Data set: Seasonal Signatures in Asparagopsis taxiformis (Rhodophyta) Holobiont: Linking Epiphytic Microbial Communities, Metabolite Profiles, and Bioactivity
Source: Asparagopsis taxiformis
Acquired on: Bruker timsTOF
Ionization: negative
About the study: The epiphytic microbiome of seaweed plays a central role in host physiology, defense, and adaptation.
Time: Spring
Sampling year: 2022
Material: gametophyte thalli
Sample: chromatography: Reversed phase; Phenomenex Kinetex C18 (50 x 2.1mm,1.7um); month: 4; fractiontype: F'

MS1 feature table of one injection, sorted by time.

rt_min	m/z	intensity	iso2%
0.30	143.9157	1.9e3	-
0.30	174.9923	1.2e3	-
0.44	174.9895	3.0e3	-
0.50	158.8451	4.3e3	-
0.50	169.0152	4.3e3	-
0.50	190.8967	4.1e3	-
0.50	348.7345	4.1e3	-
0.50	169.1236	4.0e3	-
0.50	345.9446	3.4e3	-
0.50	123.0099	3.4e3	-
0.50	165.0215	3.3e3	-
0.50	201.0039	2.9e3	-
0.50	154.9986	2.9e3	-
0.53	125.0609	4.4e3	-
0.53	215.0927	4.3e3	-
0.53	344.9480	4.3e3	-
0.53	195.0667	4.0e3	-
0.53	201.1135	4.0e3	-
0.53	153.0922	3.9e3	-
0.53	141.0558	3.9e3	-
0.53	166.9997	3.7e3	-
0.53	189.0769	3.5e3	-
0.53	155.0350	3.4e3	-
0.53	110.0248	3.3e3	-
0.53	256.8258	3.2e3	-
0.53	140.0355	2.6e3	-
0.56	312.8226	3.2e3	-
0.56	198.8400	2.3e3	-
0.59	409.9484	2.5e3	-
0.59	210.8876	2.1e3	-
0.59	234.9762	2.1e3	-
0.61	227.8306	4.3e3	-
0.61	200.8380	3.7e3	-
0.61	224.8358	2.0e3	-
0.63	440.6454	1.6e3	-
0.64	201.0257	1.7e3	-
0.68	202.8359	2.0e3	-
0.68	361.8216	1.9e3	-
0.68	357.8258	1.4e3	-
0.73	129.0922	3.1e3	-
0.73	215.8489	1.9e3	-
0.75	200.0566	1.6e3	-
0.78	359.8235	3.0e3	-
0.78	312.9147	1.6e3	-
0.85	310.9416	1.6e3	-
0.94	400.8681	1.5e3	-
1.04	294.9042	2.3e3	-
1.26	114.9341	1.5e3	-
1.30	201.0257	2.8e3	-
1.42	306.8975	1.2e3	-
1.49	361.8225	1.3e3	-
1.50	195.9058	1.3e3	-
1.69	198.9537	1.3e3	-
1.81	306.8978	1.4e3	-
1.81	388.8354	1.4e3	-
1.97	143.9157	1.8e3	-
1.97	264.9260	1.6e3	-
1.97	362.8184	1.3e3	-
2.00	262.9076	1.4e3	-
2.04	388.8343	1.3e3	-
2.17	195.9061	1.7e3	-
2.17	114.9342	1.3e3	-
2.33	322.8644	1.2e3	-
2.34	346.8477	1.5e3	-
2.38	306.8976	1.3e3	-
2.40	174.9927	2.3e3	-
2.43	140.9784	1.2e3	-
2.53	262.9076	1.3e3	-
2.55	312.9145	1.4e3	-
2.70	306.8983	1.5e3	-
2.72	226.8306	1.3e3	-
2.79	134.9235	1.9e3	-
3.05	255.2332	1.4e3	-
3.15	346.8482	1.3e3	-
3.15	162.9605	1.2e3	-
3.17	306.8979	1.3e3	-
3.20	264.9261	1.3e3	-
3.24	174.9925	1.8e3	-
3.37	176.8952	1.2e3	-
3.41	434.8449	1.3e3	-
3.55	162.9602	1.4e3	-
3.56	288.8875	2.4e3	-
3.75	100.9859	2.4e3	-
3.77	306.8976	1.7e3	-
3.82	328.8798	3.3e3	-
3.82	144.9756	1.9e3	-
3.82	204.9137	1.4e3	-
3.84	201.0257	1.9e3	-
3.89	394.8512	2.9e3	-
3.89	346.8486	1.5e3	-
3.92	226.8307	1.2e3	-
3.96	255.2329	1.5e3	-
3.97	500.8154	1.3e3	-
3.97	264.9084	1.3e3	-
3.99	264.9262	1.4e3	-
4.01	138.0196	2.6e3	-
4.03	434.8443	1.7e3	-
4.04	310.8781	1.4e3	-
4.09	244.9060	1.3e3	-
4.11	262.9075	1.1e3	-
4.15	156.9433	2.6e3	-
4.16	120.0456	1.5e3	-
4.18	208.0616	3.2e3	-
4.23	211.1342	1.5e3	-
4.25	500.8152	1.5e3	-
4.30	420.1873	3.5e3	-
4.33	262.9071	1.1e3	-
4.39	216.8331	1.4e3	-
4.39	310.8781	1.3e3	-
4.42	201.0256	1.5e3	-
4.46	255.2329	1.6e3	-
4.47	295.1551	1.6e3	-
4.49	312.9146	2.9e3	-
4.49	347.1866	2.2e3	-
4.49	500.8151	1.1e3	-
4.52	262.9074	1.1e3	-
4.54	400.8682	3.4e3	-
4.54	143.9156	1.7e3	-
4.58	440.8606	1.7e3	-
4.59	438.7302	1.8e3	-
4.59	440.7281	1.7e3	-
4.61	144.0457	2.6e3	-
4.61	280.0465	1.8e3	-
4.61	125.0609	1.4e3	-
4.67	350.8707	1.5e3	-
4.70	257.1398	3.4e3	-
4.72	225.1135	2.6e3	-
4.72	199.1343	1.3e3	-
4.72	244.9061	1.2e3	-
4.73	181.1239	1.6e3	-
4.77	182.9889	1.4e3	-
4.79	294.9042	4.3e3	-
4.79	264.1586	2.0e3	-
4.84	125.0610	1.8e3	-
4.84	654.5483	1.5e3	-
4.86	239.1291	1.8e3	-
4.86	652.5502	1.1e3	-
4.87	253.1451	3.9e3	-
4.87	209.1549	3.2e3	-
4.93	195.1392	1.7e3	-
4.93	325.8861	1.4e3	-
4.95	264.0784	3.2e3	-
5.02	311.1504	2.8e3	-
5.04	154.1237	3.0e3	-
5.04	277.1445	2.1e3	-
5.04	307.1919	1.7e3	-
5.04	225.1500	1.6e3	-
5.04	211.1337	1.4e3	-
5.06	255.2328	1.4e3	-
5.08	329.2336	2.4e3	-
5.09	327.1820	1.9e3	-
5.09	156.9436	1.3e3	-
5.11	269.1031	2.3e3	-
5.13	294.0621	2.0e3	-
5.13	337.1657	1.8e3	-
5.13	151.0765	1.3e3	-
5.13	335.1609	1.3e3	-
5.15	331.0548	1.7e3	-
5.15	213.1499	1.6e3	-
5.15	363.1561	1.5e3	-
5.15	155.1078	1.3e3	-
5.16	287.0651	2.5e3	-
5.16	289.0632	2.3e3	-
5.16	297.1713	1.8e3	-
5.16	333.0533	1.3e3	-
5.16	244.9065	1.1e3	-
5.18	379.2127	2.7e3	-
5.18	299.0448	2.4e3	-
5.18	377.0433	2.3e3	-
5.22	301.0521	1.8e3	-
5.27	393.1128	2.3e3	-
5.27	196.0618	2.0e3	-
5.27	121.0296	2.0e3	-
5.27	348.7367	1.5e3	-
5.27	346.7385	1.5e3	-
5.29	179.0714	3.6e3	-
5.29	151.0764	1.6e3	-
5.29	446.8310	1.5e3	-
5.31	377.9836	3.0e3	-
5.31	458.8933	2.5e3	-
5.31	460.8914	1.3e3	-
5.33	315.1354	4.0e3	-
5.33	261.0599	4.0e3	-
5.33	379.9815	3.0e3	-
5.33	162.9602	2.0e3	-
5.35	221.0673	4.0e3	-
5.37	331.1303	4.1e3	-
5.37	225.1498	1.6e3	-
5.39	139.0764	4.2e3	-
5.39	540.5433	3.8e3	-
5.39	538.5461	3.7e3	-
5.39	542.5416	2.0e3	-
5.39	218.8313	1.5e3	-
5.39	265.1447	1.2e3	-
5.42	311.1039	3.6e3	-
5.42	420.7375	3.5e3	-
5.42	546.1120	3.4e3	-
5.42	421.7392	3.0e3	-
5.42	426.7316	3.0e3	-
5.42	313.1198	2.9e3	-
5.42	373.1404	2.3e3	-
5.42	335.1503	1.8e3	-
5.42	241.1450	1.7e3	-
5.42	480.1749	1.6e3	-
5.42	381.1921	1.5e3	-
5.44	381.2287	1.5e3	-
5.46	621.0219	2.5e3	-
5.46	361.2025	2.4e3	-
5.49	165.1286	3.2e3	-
5.49	393.1015	2.8e3	-
5.49	355.1509	2.7e3	-
5.49	270.2079	2.0e3	-
5.49	375.1799	1.8e3	-
5.49	461.1154	1.6e3	-
5.49	261.1503	1.5e3	-
5.53	343.2495	2.6e3	-
5.53	512.6840	2.2e3	-
5.53	351.2181	1.8e3	-
5.53	214.8352	1.4e3	-
5.55	331.1913	1.4e3	-
5.57	492.5937	3.5e3	-
5.57	494.5922	3.2e3	-
5.57	496.5903	2.1e3	-
5.57	490.5961	1.8e3	-
5.59	367.2127	1.6e3	-
5.59	496.6884	1.5e3	-
5.59	380.1353	1.5e3	-
5.59	309.2064	1.3e3	-
5.59	244.9060	1.3e3	-
5.61	127.0402	1.3e3	-
5.62	287.1657	3.4e3	-
5.62	430.7998	3.0e3	-
5.62	365.1973	2.9e3	-
5.62	432.7978	2.1e3	-
5.64	328.8802	1.6e3	-
5.64	546.6727	1.4e3	-
5.64	255.2336	1.4e3	-
5.66	169.1233	1.7e3	-
5.72	547.6368	4.1e3	-
5.72	193.0871	1.9e3	-
5.72	451.6964	1.4e3	-
5.72	377.1969	1.3e3	-
5.74	549.6348	4.4e3	-
5.74	453.6946	2.7e3	-
5.74	551.6331	2.1e3	-
5.74	249.1506	1.3e3	-
5.76	489.0532	2.3e3	-
5.76	363.2182	1.5e3	-
5.76	243.1607	1.4e3	-
5.77	423.0315	3.7e3	-
5.77	476.8243	3.1e3	-
5.77	277.1445	1.8e3	-
5.77	544.7064	1.7e3	-
5.77	171.1031	1.6e3	-
5.77	335.2228	1.6e3	-
5.77	244.8753	1.3e3	-
5.79	474.8259	4.4e3	-
5.79	237.1499	3.5e3	-
5.79	170.9453	3.2e3	-
5.79	172.9433	2.9e3	-
5.79	347.1866	2.5e3	-
5.79	329.1760	2.5e3	-
5.79	301.1432	1.9e3	-
5.79	520.7744	1.8e3	-
5.81	468.6578	2.3e3	-
5.81	161.1002	2.1e3	-
5.81	588.6560	1.8e3	-
5.81	470.6552	1.8e3	-
5.81	181.0873	1.4e3	-
5.81	261.1500	1.2e3	-
5.81	225.1502	1.1e3	-
5.83	453.0300	2.0e3	-
5.83	204.9134	1.9e3	-
5.83	590.6547	1.5e3	-
5.85	401.2334	2.1e3	-
5.87	179.1082	3.2e3	-
5.87	637.2712	2.9e3	-
5.87	465.1754	2.4e3	-
5.89	209.1185	2.1e3	-
5.89	345.1706	1.9e3	-
5.89	325.2027	1.3e3	-
5.90	381.2285	1.5e3	-
5.92	285.2079	2.2e3	-
5.92	605.0273	2.2e3	-
5.92	208.9083	1.9e3	-
5.92	241.1812	1.5e3	-
5.94	576.5971	2.3e3	-
5.94	349.2020	2.3e3	-
5.94	582.5923	2.3e3	-
5.96	339.2181	1.8e3	-
5.98	375.1565	4.3e3	-
5.98	379.2129	3.4e3	-
5.98	138.0563	2.4e3	-
5.98	237.0989	1.5e3	-
5.98	321.2075	1.2e3	-
6.00	660.4998	3.9e3	-
6.00	658.5025	3.6e3	-
6.00	662.4979	3.1e3	-
6.00	684.9533	2.3e3	-
6.00	363.1812	1.6e3	-
6.02	214.8352	1.2e3	-
6.04	255.1604	3.5e3	-
6.04	140.9783	2.4e3	-
6.04	686.9521	2.3e3	-
6.04	125.0242	2.1e3	-
6.04	369.2284	2.1e3	-
6.04	319.1554	2.0e3	-
6.04	626.5805	1.8e3	-
6.07	363.2170	4.4e3	-
6.07	556.7106	2.5e3	-
6.09	227.1293	2.6e3	-
6.09	253.1447	2.5e3	-
6.09	323.2212	2.1e3	-
6.09	303.1609	1.2e3	-
6.11	291.1607	4.2e3	-
6.11	622.6622	3.4e3	-
6.13	211.1706	3.5e3	-
6.13	233.1910	3.2e3	-
6.13	295.1917	2.9e3	-
6.13	183.1394	2.1e3	-
6.13	283.1920	2.0e3	-
6.13	375.2177	2.0e3	-
6.13	477.1146	1.9e3	-
6.16	333.1717	2.9e3	-
6.16	194.0824	2.8e3	-
6.16	299.1634	2.5e3	-
6.18	257.1762	3.1e3	-
6.18	228.8134	2.8e3	-
6.18	157.0873	2.3e3	-
6.18	271.1556	2.0e3	-
6.18	127.0400	1.8e3	-
6.20	460.6706	3.1e3	-
6.22	461.2184	1.6e3	-
6.24	322.7400	3.1e3	-
6.24	316.7461	2.9e3	-
6.24	237.1133	1.7e3	-
6.26	326.9065	2.9e3	-
6.26	230.8113	2.8e3	-
6.26	373.2022	1.5e3	-
6.26	241.1450	1.3e3	-
6.26	255.2333	1.1e3	-
6.28	361.2025	4.2e3	-
6.28	352.2140	3.9e3	-
6.28	311.1038	2.3e3	-
6.28	233.1549	2.3e3	-
6.28	328.9044	1.7e3	-
6.31	249.1498	2.8e3	-
6.31	311.2233	1.9e3	-
6.31	359.1859	1.7e3	-
6.31	255.1969	1.6e3	-
6.33	668.5469	3.3e3	-
6.33	662.5523	2.8e3	-
6.33	321.2074	1.6e3	-
6.33	393.1948	1.5e3	-
6.33	269.1397	1.4e3	-
6.34	305.1762	3.9e3	-
6.34	151.0768	1.4e3	-
6.36	279.1605	2.5e3	-
6.36	365.1989	2.4e3	-
6.36	367.1216	2.2e3	-
6.36	375.1815	2.2e3	-
6.36	483.1947	2.1e3	-
6.36	353.2337	1.7e3	-
6.36	415.1148	1.5e3	-
6.36	241.2173	1.3e3	-
6.36	312.8231	1.2e3	-
6.38	415.1515	2.4e3	-
6.38	319.1552	2.1e3	-
6.38	443.2007	1.7e3	-
6.38	543.0458	1.7e3	-
6.38	197.1550	1.4e3	-
6.40	377.2294	2.7e3	-
6.40	359.8151	1.9e3	-
6.40	565.0304	1.6e3	-
6.40	351.2179	1.5e3	-
6.42	225.1499	3.5e3	-
6.42	361.2599	3.2e3	-
6.44	287.2238	1.4e3	-
6.44	289.1814	1.4e3	-
6.44	421.2239	1.3e3	-
6.46	688.9586	3.8e3	-
6.46	182.8251	2.0e3	-
6.46	208.9080	1.5e3	-
6.48	611.0139	4.1e3	-
6.48	211.1704	4.0e3	-
6.48	218.8311	2.6e3	-
6.48	668.9585	2.5e3	-
6.48	255.1606	2.3e3	-
6.48	716.9446	2.2e3	-
6.48	479.1296	1.5e3	-
6.50	214.8351	2.7e3	-
6.50	670.9564	2.4e3	-
6.51	734.4935	3.3e3	-
6.51	353.2702	2.0e3	-
6.51	244.8753	1.2e3	-
6.53	732.4949	4.1e3	-
6.53	257.1549	3.8e3	-
6.53	207.1028	3.8e3	-
6.53	730.4973	2.8e3	-
6.53	736.4915	1.8e3	-
